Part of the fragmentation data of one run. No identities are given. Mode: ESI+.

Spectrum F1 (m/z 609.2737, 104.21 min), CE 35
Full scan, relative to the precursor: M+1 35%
515.4813 <1%>
531.3859 <11%>
559.3337 <4%>
591.3621 <100%>

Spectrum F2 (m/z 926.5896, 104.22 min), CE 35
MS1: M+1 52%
427.0627 <47%>
586.5256 <96%>
649.7726 <61%>
696.5490 <46%>
790.5518 <100%>
823.5165 <60%>
909.1949 <34%>

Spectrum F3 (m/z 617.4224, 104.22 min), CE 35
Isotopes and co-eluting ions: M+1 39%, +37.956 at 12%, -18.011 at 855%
191.0286 <7%>
207.0452 <12%>
213.1111 <5%>
221.2426 <28%>
223.1974 <7%>
233.2506 <7%>
249.9406 <6%>
271.2094 <5%>
275.9911 <4%>
284.1804 <4%>
286.3290 <19%>
287.2724 <13%>
288.3000 <7%>
301.3289 <7%>
310.3527 <9%>
325.3940 <6%>
353.2962 <8%>
377.4076 <13%>
379.2122 <5%>
391.3943 <19%>
395.3672 <4%>
409.0311 <4%>
429.4786 <5%>
430.1228 <4%>
442.3687 <5%>
521.3300 <5%>
524.4500 <13%>
525.5135 <36%>
538.4976 <5%>
543.4794 <14%>
559.4354 <7%>
561.5493 <5%>
574.6102 <6%>
581.5266 <11%>
598.5334 <47%>
599.5494 <100%>

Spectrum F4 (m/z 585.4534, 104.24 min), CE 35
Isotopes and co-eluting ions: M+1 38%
213.1457 <4%>
231.1345 <3%>
241.2598 <3%>
307.3165 <3%>
309.2819 <6%>
327.3796 <3%>
333.2949 <4%>
335.4163 <5%>
337.4061 <5%>
355.3777 <3%>
369.4211 <3%>
381.4225 <3%>
395.4455 <4%>
409.3749 <3%>
419.4651 <3%>
429.4563 <3%>
443.4781 <3%>
447.4204 <4%>
449.4926 <3%>
457.4714 <3%>
461.4322 <7%>
463.5193 <3%>
473.3462 <5%>
487.5450 <7%>
489.5248 <4%>
493.4896 <43%>
497.5175 <3%>
501.6755 <6%>
503.5296 <4%>
511.4530 <20%>
515.5183 <4%>
529.6345 <6%>
539.6369 <3%>
549.3211 <9%>
566.5182 <11%>
567.5256 <100%>

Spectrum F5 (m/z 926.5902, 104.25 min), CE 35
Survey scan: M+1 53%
305.9824 <56%>
309.3181 <71%>
543.6163 <66%>
559.6106 <76%>
586.2891 <56%>
629.5412 <42%>
660.7403 <71%>
756.0046 <37%>
792.6617 <52%>
882.1210 <100%>
909.4911 <90%>

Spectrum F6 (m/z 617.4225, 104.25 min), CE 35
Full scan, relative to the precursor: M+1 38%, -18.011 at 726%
194.8657 <5%>
210.1312 <4%>
212.2051 <4%>
221.1606 <21%>
225.0668 <4%>
235.1664 <3%>
237.2908 <4%>
249.2247 <4%>
262.1733 <6%>
271.2082 <5%>
274.2910 <3%>
286.2316 <13%>
287.2412 <14%>
289.2208 <5%>
295.2264 <4%>
299.1834 <4%>
302.1031 <4%>
322.2234 <3%>
333.3369 <4%>
370.1746 <4%>
379.3449 <5%>
391.4663 <10%>
403.3113 <6%>
413.2185 <6%>
447.2814 <5%>
457.2642 <4%>
467.4088 <5%>
511.4772 <13%>
523.4003 <11%>
524.4564 <32%>
525.4865 <8%>
559.5853 <6%>
561.6462 <3%>
581.6151 <19%>
598.5589 <35%>
599.5001 <100%>

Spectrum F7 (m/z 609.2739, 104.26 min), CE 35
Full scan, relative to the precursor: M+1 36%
515.2987 <1%>
531.3744 <12%>
559.3723 <4%>
591.3662 <100%>

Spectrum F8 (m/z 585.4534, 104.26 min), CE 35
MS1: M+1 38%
231.2671 <3%>
255.3039 <3%>
305.3043 <3%>
307.2873 <3%>
309.3085 <6%>
313.3719 <3%>
341.3911 <3%>
351.4196 <3%>
353.1750 <3%>
369.3936 <3%>
379.2593 <3%>
381.3854 <3%>
395.4169 <4%>
447.5261 <4%>
449.4642 <3%>
457.5499 <3%>
461.4111 <7%>
463.5107 <3%>
473.4545 <5%>
475.5010 <18%>
476.4967 <4%>
483.4477 <3%>
487.5634 <6%>
489.4580 <5%>
493.4866 <46%>
494.4891 <15%>
497.5063 <3%>
501.4333 <6%>
511.4508 <19%>
512.6087 <5%>
515.3747 <5%>
529.4240 <6%>
531.4810 <3%>
549.4704 <8%>
567.5187 <100%>
568.4971 <30%>

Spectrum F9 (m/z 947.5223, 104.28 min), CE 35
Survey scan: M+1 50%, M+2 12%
501.4218 <1%>
669.4477 <100%>
697.4547 <28%>
785.3817 <4%>

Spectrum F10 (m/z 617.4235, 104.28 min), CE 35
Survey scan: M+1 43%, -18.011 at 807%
180.9380 <3%>
207.1581 <2%>
221.0285 <9%>
223.1311 <4%>
225.0406 <5%>
233.1443 <6%>
247.2534 <4%>
271.1526 <3%>
286.2780 <16%>
287.3519 <7%>
299.3058 <5%>
311.2349 <2%>
312.3367 <3%>
315.1928 <4%>
321.2055 <3%>
364.7291 <4%>
378.3533 <5%>
379.4298 <6%>
388.3738 <2%>
391.3482 <8%>
408.3002 <4%>
429.9647 <3%>
439.2903 <6%>
467.4791 <3%>
471.1400 <4%>
523.8702 <5%>
524.5037 <13%>
525.4108 <11%>
543.4701 <3%>
558.3748 <7%>
559.5577 <3%>
580.3622 <4%>
581.3878 <8%>
598.5140 <24%>
599.4810 <100%>
600.3275 <3%>

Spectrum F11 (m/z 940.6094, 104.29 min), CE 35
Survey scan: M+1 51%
285.8469 <1%>
307.1574 <4%>
333.3738 <1%>
335.3638 <8%>
337.2467 <6%>
355.4181 <1%>
383.1809 <1%>
405.7729 <1%>
469.3292 <1%>
471.7410 <2%>
473.0033 <1%>
475.3638 <3%>
487.4453 <3%>
489.6779 <2%>
493.5730 <10%>
507.7632 <1%>
511.6150 <5%>
514.4266 <1%>
515.6006 <6%>
549.6501 <1%>
555.6080 <1%>
567.5611 <26%>
585.6017 <100%>
651.5486 <1%>
662.5582 <2%>
704.6796 <1%>
729.6174 <3%>
880.1039 <3%>
893.7770 <1%>

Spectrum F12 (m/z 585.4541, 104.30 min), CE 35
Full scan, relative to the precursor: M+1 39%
213.2164 <4%>
241.2823 <4%>
269.3187 <3%>
307.3660 <3%>
313.2862 <3%>
327.2723 <3%>
333.4028 <4%>
335.3981 <5%>
337.3558 <6%>
355.4333 <3%>
369.4101 <3%>
395.4139 <4%>
423.4415 <3%>
429.4323 <3%>
447.4947 <3%>
461.4121 <8%>
463.5338 <3%>
469.5181 <3%>
473.4283 <6%>
475.4708 <18%>
476.5119 <5%>
477.4808 <3%>
487.4777 <6%>
489.4565 <4%>
493.4822 <47%>
494.4536 <13%>
497.4733 <4%>
501.5229 <7%>
503.5596 <3%>
511.5101 <20%>
512.5759 <5%>
515.5428 <6%>
529.5098 <6%>
549.5520 <8%>
567.5281 <100%>
568.5001 <26%>

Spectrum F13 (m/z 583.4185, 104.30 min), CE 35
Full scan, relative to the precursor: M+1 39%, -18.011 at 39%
191.2006 <3%>
199.0592 <3%>
203.2090 <4%>
207.0537 <6%>
209.1623 <4%>
211.1736 <3%>
221.1022 <16%>
223.2115 <3%>
237.1633 <3%>
247.2809 <5%>
249.2598 <3%>
259.2644 <4%>
263.2144 <3%>
277.2857 <3%>
279.2963 <3%>
283.2216 <4%>
287.1137 <5%>
299.3181 <4%>
301.2916 <5%>
349.3156 <4%>
371.4521 <3%>
375.3490 <15%>
377.3603 <3%>
379.3517 <6%>
385.4245 <3%>
396.1807 <3%>
403.4666 <8%>
419.4427 <3%>
425.2955 <3%>
491.5137 <29%>
503.6522 <3%>
509.4595 <6%>
527.4984 <3%>
547.5368 <15%>
564.6639 <23%>
565.5700 <100%>

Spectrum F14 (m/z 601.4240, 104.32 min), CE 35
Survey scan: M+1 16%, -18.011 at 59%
203.2119 <6%>
221.1884 <21%>
222.2417 <10%>
223.2064 <9%>
238.1165 <5%>
247.1589 <6%>
275.2452 <6%>
279.2818 <6%>
288.3237 <5%>
290.3004 <5%>
352.4118 <6%>
353.3557 <7%>
366.3609 <9%>
373.4513 <5%>
374.3125 <5%>
384.3920 <4%>
389.2100 <5%>
390.3677 <6%>
391.3246 <8%>
392.4010 <9%>
417.4966 <4%>
420.2639 <4%>
442.4600 <6%>
443.4100 <5%>
507.4548 <14%>
508.4506 <67%>
509.5293 <68%>
521.4621 <6%>
526.6407 <8%>
527.4299 <6%>
542.1255 <6%>
543.3848 <5%>
564.4352 <14%>
565.4997 <11%>
582.4840 <85%>
583.5281 <100%>

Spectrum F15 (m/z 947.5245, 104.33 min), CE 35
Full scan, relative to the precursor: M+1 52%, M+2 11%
540.2782 <1%>
669.4255 <100%>
697.4764 <39%>
785.4714 <7%>
888.5741 <1%>
902.7468 <2%>

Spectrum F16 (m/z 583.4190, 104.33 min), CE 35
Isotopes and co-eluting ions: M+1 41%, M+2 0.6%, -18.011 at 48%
181.1556 <4%>
195.1301 <4%>
197.1572 <5%>
199.1904 <4%>
207.2093 <6%>
209.1643 <8%>
221.1247 <17%>
223.2603 <3%>
225.1097 <4%>
235.1962 <4%>
247.2125 <6%>
249.1768 <5%>
261.1298 <6%>
265.3319 <4%>
275.1757 <5%>
283.2330 <7%>
299.2354 <5%>
301.3294 <8%>
331.2280 <4%>
357.4058 <6%>
359.3645 <4%>
365.2372 <3%>
373.4411 <4%>
375.3354 <16%>
379.4352 <5%>
385.3905 <4%>
403.4569 <8%>
423.3849 <3%>
425.4306 <4%>
490.7727 <5%>
491.5737 <33%>
509.5046 <6%>
527.5329 <5%>
547.5812 <11%>
564.5125 <19%>
565.5059 <100%>

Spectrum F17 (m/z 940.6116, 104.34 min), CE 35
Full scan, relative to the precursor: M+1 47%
307.3110 <6%>
309.2622 <1%>
315.2307 <2%>
335.4033 <10%>
337.1559 <3%>
353.2951 <1%>
355.3489 <2%>
359.3403 <1%>
367.2218 <2%>
381.3616 <1%>
391.4730 <1%>
393.2870 <2%>
405.7498 <1%>
415.4993 <2%>
433.0476 <2%>
435.2830 <1%>
447.4177 <2%>
463.5487 <2%>
493.5830 <4%>
501.6725 <4%>
511.7435 <2%>
515.4796 <3%>
567.6177 <39%>
585.5126 <100%>
600.5430 <1%>
603.7531 <3%>
627.4421 <4%>
711.7651 <1%>
729.5135 <2%>
778.3604 <1%>
807.7418 <3%>
849.8326 <2%>
880.6291 <1%>
893.6472 <2%>
895.3558 <2%>
921.8022 <2%>

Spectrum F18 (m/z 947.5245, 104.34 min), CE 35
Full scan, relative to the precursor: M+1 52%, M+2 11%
447.8236 <2%>
559.0760 <1%>
669.3908 <100%>
670.4169 <27%>
697.4469 <29%>
698.4296 <5%>
733.6292 <1%>
785.3678 <6%>
786.5359 <2%>

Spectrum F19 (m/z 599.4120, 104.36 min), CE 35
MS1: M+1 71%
197.1853 <2%>
203.1271 <2%>
207.1734 <3%>
209.2274 <4%>
221.1526 <15%>
223.1846 <2%>
225.2386 <2%>
233.0922 <3%>
235.2547 <2%>
237.2160 <3%>
247.2224 <2%>
251.2691 <2%>
261.3218 <2%>
273.2967 <3%>
281.2863 <5%>
285.1880 <2%>
287.2921 <3%>
289.2281 <2%>
299.2991 <4%>
311.3182 <2%>
359.3997 <3%>
364.3011 <4%>
365.3135 <3%>
373.4260 <3%>
377.3952 <6%>
391.3478 <6%>
401.3927 <2%>
415.4279 <3%>
423.4396 <2%>
441.4948 <7%>
489.4435 <4%>
493.5373 <4%>
507.5120 <100%>
525.4498 <2%>
563.4127 <8%>
581.5531 <41%>

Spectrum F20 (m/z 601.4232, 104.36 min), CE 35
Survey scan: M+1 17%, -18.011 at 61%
207.1412 <4%>
209.2062 <7%>
210.2400 <4%>
221.1459 <13%>
222.2020 <13%>
223.2737 <6%>
233.2303 <6%>
237.2299 <5%>
248.1936 <5%>
352.2415 <6%>
353.3086 <6%>
360.2438 <5%>
363.3445 <5%>
365.4170 <6%>
366.3769 <5%>
374.3966 <6%>
377.2652 <8%>
378.3496 <9%>
379.3549 <5%>
390.2886 <5%>
391.3664 <4%>
392.3912 <10%>
415.3853 <4%>
417.4203 <4%>
418.3900 <5%>
419.4056 <5%>
420.4179 <5%>
442.3937 <9%>
507.3879 <15%>
508.4278 <61%>
509.5084 <66%>
521.4860 <5%>
564.4207 <14%>
565.5867 <13%>
582.4288 <76%>
583.5029 <100%>

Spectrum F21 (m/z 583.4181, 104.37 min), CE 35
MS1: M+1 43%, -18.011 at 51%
183.1779 <4%>
203.1052 <6%>
207.1354 <4%>
209.1851 <9%>
221.1438 <23%>
223.2524 <4%>
233.2477 <6%>
247.1956 <6%>
251.1646 <4%>
261.3151 <4%>
263.2561 <4%>
275.2668 <6%>
283.2357 <8%>
287.3135 <5%>
297.2482 <4%>
299.2914 <5%>
301.2365 <6%>
319.1996 <4%>
343.3541 <4%>
349.3762 <4%>
357.3905 <6%>
371.3135 <4%>
375.3566 <20%>
377.3151 <5%>
379.4163 <6%>
385.3972 <8%>
403.4356 <6%>
425.3676 <6%>
490.5897 <4%>
491.5212 <34%>
503.4468 <4%>
509.5189 <8%>
527.3922 <7%>
547.5043 <15%>
564.6321 <21%>
565.5090 <100%>

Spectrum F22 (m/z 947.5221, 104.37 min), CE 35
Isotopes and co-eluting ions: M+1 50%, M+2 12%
566.7197 <1%>
567.7987 <1%>
669.4157 <100%>
697.3574 <42%>
758.9346 <1%>
785.4775 <8%>
862.8694 <1%>
901.2593 <1%>

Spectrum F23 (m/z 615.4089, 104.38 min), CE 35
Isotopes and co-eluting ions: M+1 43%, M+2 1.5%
193.0915 <3%>
206.9739 <6%>
221.1813 <15%>
225.1802 <5%>
233.1633 <5%>
249.2226 <4%>
255.2028 <3%>
259.1900 <5%>
261.1724 <4%>
275.2556 <3%>
285.2063 <10%>
286.2906 <24%>
287.2676 <5%>
297.3424 <3%>
299.3346 <6%>
311.0794 <3%>
323.3460 <3%>
325.2411 <4%>
352.1953 <4%>
353.3265 <4%>
359.4459 <6%>
363.4252 <3%>
371.4274 <3%>
377.3577 <15%>
378.3982 <4%>
389.1234 <7%>
407.4059 <7%>
439.4536 <5%>
441.4348 <4%>
505.4702 <3%>
509.6517 <3%>
523.3891 <100%>
557.5225 <4%>
561.3779 <3%>
579.4064 <10%>
597.5647 <67%>

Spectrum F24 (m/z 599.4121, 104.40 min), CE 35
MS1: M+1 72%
203.1785 <2%>
207.2195 <3%>
209.1963 <4%>
221.1320 <13%>
223.2537 <2%>
233.2690 <3%>
235.2258 <2%>
237.2424 <2%>
247.2294 <2%>
259.2217 <2%>
261.2481 <2%>
273.2042 <2%>
281.1866 <5%>
285.3575 <2%>
287.2068 <2%>
299.2077 <3%>
311.2749 <2%>
321.3405 <2%>
355.3421 <2%>
359.3301 <3%>
361.4390 <2%>
364.3008 <4%>
365.3951 <2%>
373.4019 <3%>
377.3882 <5%>
391.4370 <4%>
401.4581 <3%>
415.4155 <3%>
423.4263 <2%>
441.4063 <6%>
489.5048 <4%>
493.5087 <4%>
507.4059 <100%>
525.4040 <2%>
563.4923 <7%>
581.4776 <38%>

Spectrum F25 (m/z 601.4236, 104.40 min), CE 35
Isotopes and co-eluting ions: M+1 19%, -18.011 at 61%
203.0694 <3%>
207.1275 <3%>
209.2576 <5%>
210.1676 <4%>
221.2359 <10%>
222.0930 <7%>
223.1793 <4%>
237.1776 <3%>
238.1609 <2%>
287.2328 <2%>
288.2668 <3%>
299.3417 <3%>
300.2747 <4%>
312.3071 <3%>
315.3300 <3%>
352.2905 <6%>
353.3624 <6%>
361.3530 <3%>
365.4328 <3%>
374.2665 <3%>
378.3397 <4%>
379.3574 <5%>
393.4617 <5%>
419.4370 <3%>
442.4680 <3%>
443.3891 <5%>
495.5040 <3%>
507.4116 <5%>
508.5325 <38%>
509.5400 <70%>
521.4327 <11%>
545.4114 <3%>
565.5972 <13%>
568.5267 <4%>
583.4136 <100%>
586.4800 <5%>

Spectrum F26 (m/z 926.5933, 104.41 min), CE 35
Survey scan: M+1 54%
315.1994 <100%>
610.3271 <39%>
679.6099 <30%>
719.5925 <36%>
767.7855 <20%>
773.7836 <23%>
839.8797 <26%>
907.8329 <42%>

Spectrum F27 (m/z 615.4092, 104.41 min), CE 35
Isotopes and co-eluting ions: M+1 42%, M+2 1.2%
207.1644 <6%>
221.1865 <11%>
225.1241 <3%>
229.1989 <4%>
233.2097 <6%>
251.1968 <5%>
273.2151 <4%>
283.1133 <4%>
286.2224 <24%>
287.1728 <6%>
293.2905 <4%>
303.0808 <3%>
307.3838 <3%>
315.2135 <3%>
325.2635 <4%>
327.3474 <3%>
331.3184 <4%>
349.3571 <4%>
359.3339 <4%>
371.4464 <3%>
377.2825 <21%>
378.3536 <5%>
381.2734 <4%>
389.4159 <8%>
407.2993 <6%>
417.4045 <4%>
439.3280 <5%>
441.4136 <3%>
447.2035 <3%>
453.4096 <6%>
465.4038 <6%>
505.4726 <4%>
523.4681 <100%>
557.3124 <4%>
579.5546 <11%>
597.5378 <69%>

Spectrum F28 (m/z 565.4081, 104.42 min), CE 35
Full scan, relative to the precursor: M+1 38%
181.1164 <9%>
195.0727 <8%>
207.1322 <15%>
209.1919 <15%>
221.1326 <35%>
223.1789 <9%>
225.2242 <8%>
239.1031 <8%>
247.2193 <13%>
263.2462 <12%>
265.1994 <8%>
271.1606 <26%>
273.1702 <9%>
275.2699 <8%>
277.2769 <10%>
285.2786 <8%>
291.2760 <8%>
299.2675 <9%>
301.2399 <14%>
311.3367 <12%>
315.2107 <9%>
329.3600 <11%>
331.2733 <10%>
337.2311 <9%>
357.3626 <30%>
371.3176 <12%>
379.3128 <10%>
385.4195 <21%>
407.4503 <19%>
442.3408 <8%>
443.4459 <10%>
473.4724 <100%>
485.4756 <9%>
509.5238 <29%>
546.7438 <13%>
547.5780 <69%>

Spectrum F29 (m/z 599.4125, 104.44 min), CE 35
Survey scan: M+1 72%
197.2386 <2%>
207.2164 <4%>
209.2210 <5%>
221.1750 <13%>
223.2485 <2%>
233.2474 <3%>
235.1820 <2%>
237.2586 <2%>
247.1733 <3%>
249.2399 <2%>
259.2616 <2%>
261.1749 <3%>
273.1727 <2%>
281.3029 <5%>
287.3604 <2%>
289.2731 <2%>
299.2697 <3%>
311.2653 <2%>
355.3563 <2%>
359.3885 <3%>
364.3126 <4%>
365.3866 <3%>
373.2603 <2%>
377.3896 <6%>
391.4630 <4%>
401.4493 <3%>
415.3701 <3%>
417.4603 <2%>
423.3682 <2%>
441.3499 <7%>
489.4452 <4%>
493.4913 <4%>
507.4197 <100%>
525.4485 <2%>
563.5309 <7%>
581.4725 <40%>

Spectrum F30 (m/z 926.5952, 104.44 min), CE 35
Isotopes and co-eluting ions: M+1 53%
288.1570 <28%>
293.1903 <21%>
501.4243 <34%>
535.6471 <31%>
585.4406 <19%>
757.4591 <29%>
791.4682 <100%>
865.5861 <21%>
866.9037 <21%>
867.7392 <34%>
908.6835 <75%>

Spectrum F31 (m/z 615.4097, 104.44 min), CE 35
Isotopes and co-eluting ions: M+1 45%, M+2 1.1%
195.1339 <3%>
197.1165 <3%>
207.2016 <3%>
211.1712 <6%>
221.1352 <12%>
225.1489 <3%>
233.1329 <4%>
237.2710 <2%>
239.2938 <3%>
247.2256 <4%>
249.3057 <3%>
251.2191 <4%>
267.2908 <2%>
285.1624 <6%>
286.3115 <25%>
287.2900 <5%>
293.2654 <3%>
299.3409 <4%>
315.1593 <3%>
321.3129 <4%>
323.3145 <3%>
325.2729 <5%>
327.3656 <3%>
359.4117 <5%>
371.3379 <2%>
377.3970 <7%>
389.2682 <3%>
407.3932 <5%>
439.5319 <4%>
505.5454 <3%>
523.3914 <100%>
541.5300 <5%>
557.6072 <6%>
579.5911 <9%>
596.9399 <9%>
597.5689 <45%>

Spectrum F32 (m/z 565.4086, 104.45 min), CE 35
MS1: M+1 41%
173.0868 <9%>
207.1880 <13%>
209.1610 <15%>
221.1048 <41%>
223.0002 <11%>
233.2000 <9%>
235.2083 <9%>
247.1298 <16%>
263.1824 <10%>
265.2421 <12%>
271.1225 <22%>
273.2942 <11%>
275.2327 <9%>
287.2649 <11%>
299.2623 <9%>
301.1927 <12%>
310.3357 <13%>
311.1531 <11%>
315.2137 <9%>
327.2098 <11%>
329.3517 <10%>
331.3596 <11%>
355.3942 <11%>
357.2919 <26%>
365.2792 <11%>
371.4105 <12%>
377.3602 <11%>
407.3358 <15%>
433.1855 <10%>
443.4327 <10%>
459.4830 <12%>
473.3857 <100%>
485.5551 <10%>
509.4943 <34%>
529.3777 <9%>
547.5765 <92%>

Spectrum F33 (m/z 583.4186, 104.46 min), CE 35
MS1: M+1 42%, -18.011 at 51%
183.1648 <4%>
199.1421 <4%>
207.1305 <5%>
209.1823 <5%>
221.0454 <22%>
233.2422 <4%>
235.2219 <4%>
247.2175 <7%>
251.2722 <4%>
261.2305 <5%>
271.2145 <4%>
277.2706 <4%>
283.1748 <5%>
287.2000 <7%>
301.3013 <6%>
311.3353 <4%>
347.3138 <4%>
349.3745 <5%>
353.3705 <3%>
357.2606 <6%>
371.3387 <4%>
375.2948 <18%>
377.4291 <5%>
379.3933 <4%>
425.4485 <6%>
427.2895 <6%>
443.4094 <4%>
491.4109 <40%>
492.5274 <7%>
509.4437 <7%>
527.5370 <6%>
547.4179 <12%>
548.5109 <4%>
565.4642 <100%>
566.5406 <30%>
567.4810 <5%>

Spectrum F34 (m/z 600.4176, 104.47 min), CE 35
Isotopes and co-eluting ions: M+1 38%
197.0523 <4%>
203.1081 <3%>
207.2314 <5%>
209.1275 <7%>
221.1957 <20%>
223.2728 <4%>
225.2126 <3%>
233.2312 <5%>
235.1596 <4%>
247.2284 <4%>
273.2183 <3%>
281.2621 <6%>
287.3473 <3%>
289.3218 <3%>
299.2508 <4%>
341.3852 <3%>
359.3379 <6%>
361.3606 <3%>
364.3787 <4%>
365.3813 <5%>
377.3641 <9%>
391.4116 <8%>
401.3891 <4%>
415.3627 <4%>
417.3683 <4%>
441.5007 <9%>
489.4771 <4%>
493.4213 <4%>
507.4039 <100%>
508.3990 <8%>
525.3560 <6%>
541.5405 <3%>
563.4838 <16%>
564.6098 <4%>
581.4720 <93%>
582.4676 <28%>

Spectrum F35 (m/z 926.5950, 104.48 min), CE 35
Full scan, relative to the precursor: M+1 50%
359.4050 <21%>
475.2382 <19%>
647.4929 <63%>
726.8824 <17%>
728.0760 <43%>
743.5147 <27%>
761.2067 <27%>
791.6698 <86%>
792.6151 <40%>
812.7832 <19%>
824.3218 <19%>
833.7255 <17%>
867.6970 <100%>
896.8484 <27%>
908.6776 <28%>

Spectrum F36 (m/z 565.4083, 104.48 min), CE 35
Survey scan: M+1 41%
173.1401 <11%>
181.1276 <12%>
183.1348 <9%>
197.1936 <10%>
207.1416 <12%>
209.1758 <20%>
221.1299 <47%>
223.2361 <12%>
237.1417 <9%>
239.0881 <9%>
247.1392 <11%>
253.1104 <9%>
261.2520 <12%>
265.1747 <15%>
271.0924 <26%>
273.0778 <13%>
275.0467 <11%>
287.3134 <9%>
299.1894 <12%>
301.2548 <13%>
311.3234 <16%>
315.1580 <13%>
331.2423 <15%>
343.3764 <12%>
357.3488 <35%>
371.3148 <13%>
379.3671 <13%>
383.4647 <9%>
385.3121 <20%>
411.3869 <10%>
433.2716 <11%>
473.4738 <100%>
485.5081 <9%>
509.3592 <31%>
529.5628 <11%>
547.4826 <88%>

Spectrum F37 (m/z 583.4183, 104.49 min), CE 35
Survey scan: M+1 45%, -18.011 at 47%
182.9700 <4%>
207.1385 <6%>
209.1727 <6%>
211.1804 <5%>
221.1870 <21%>
235.1131 <6%>
247.1379 <5%>
263.2142 <4%>
275.3093 <5%>
283.2536 <4%>
287.2747 <4%>
299.2657 <4%>
301.2846 <7%>
313.3198 <5%>
331.3755 <4%>
353.3243 <4%>
357.3431 <6%>
361.4152 <4%>
365.4142 <5%>
375.2686 <18%>
377.3786 <4%>
379.3542 <7%>
385.4122 <5%>
403.3441 <8%>
423.3762 <4%>
425.3877 <4%>
477.4249 <5%>
491.4080 <41%>
492.4603 <7%>
509.4674 <10%>
527.3128 <5%>
547.4206 <14%>
548.4681 <4%>
565.4463 <100%>
566.5617 <26%>
567.4778 <10%>

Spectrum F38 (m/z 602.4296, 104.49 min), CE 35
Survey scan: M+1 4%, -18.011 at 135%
190.9987 <4%>
192.0569 <5%>
195.1872 <7%>
209.0631 <4%>
211.1780 <4%>
212.1030 <5%>
220.9398 <13%>
223.2751 <5%>
234.0923 <6%>
236.2240 <6%>
237.1603 <6%>
352.2966 <4%>
368.4506 <4%>
375.2205 <4%>
379.8336 <5%>
381.3395 <5%>
391.3140 <5%>
393.2007 <8%>
416.1757 <4%>
418.2463 <4%>
420.4443 <7%>
442.7975 <6%>
443.4747 <8%>
451.3260 <13%>
455.2714 <4%>
504.6080 <4%>
508.5781 <5%>
509.4949 <47%>
510.5203 <40%>
522.4294 <19%>
527.6942 <7%>
546.5352 <16%>
566.5612 <6%>
582.7364 <10%>
583.6420 <38%>
584.6204 <100%>

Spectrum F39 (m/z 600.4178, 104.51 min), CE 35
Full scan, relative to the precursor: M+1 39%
195.1362 <3%>
197.1056 <3%>
207.2169 <5%>
208.9738 <5%>
221.2193 <12%>
233.1436 <6%>
235.2484 <4%>
237.1007 <3%>
247.2915 <3%>
263.2676 <3%>
287.2330 <3%>
291.1489 <3%>
299.2560 <3%>
321.3047 <3%>
359.4044 <4%>
361.3736 <3%>
364.4296 <4%>
365.3776 <4%>
373.3975 <4%>
377.3417 <11%>
389.3580 <3%>
391.4609 <7%>
417.4762 <6%>
419.4161 <3%>
441.4883 <7%>
493.4705 <4%>
507.4329 <63%>
508.4580 <7%>
525.4479 <5%>
541.5529 <5%>
543.4531 <3%>
545.5266 <3%>
563.4887 <19%>
564.6070 <3%>
581.4805 <100%>
582.5049 <25%>

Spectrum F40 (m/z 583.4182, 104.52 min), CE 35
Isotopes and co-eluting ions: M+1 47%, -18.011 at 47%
203.1350 <5%>
207.1681 <8%>
209.1714 <5%>
217.2062 <4%>
221.0718 <22%>
223.1673 <5%>
235.0396 <8%>
247.2294 <6%>
249.2911 <5%>
251.3122 <4%>
261.2492 <5%>
263.2735 <4%>
275.2074 <4%>
283.2559 <7%>
287.3562 <5%>
301.2392 <5%>
315.3094 <4%>
349.3694 <6%>
357.2979 <6%>
365.3478 <5%>
371.3962 <5%>
375.2843 <15%>
377.3452 <5%>
379.3909 <5%>
385.2150 <7%>
403.4820 <7%>
473.4300 <4%>
491.4073 <42%>
492.4822 <6%>
503.4587 <4%>
509.3710 <11%>
527.4682 <10%>
547.5160 <16%>
565.4379 <100%>
566.4860 <31%>
567.4095 <14%>

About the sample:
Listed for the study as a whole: Petroselinum crispum, blank sample
Acquired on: LTQ-FT (Thermo Fisher Scientific)
Sample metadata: treatment: cultivation shelf grown, 34S labeled; cultivar: Paramount; organism: Petroselinum crispum; tissue: shoot
Dataset: LC-MS analysis of parsley
Repository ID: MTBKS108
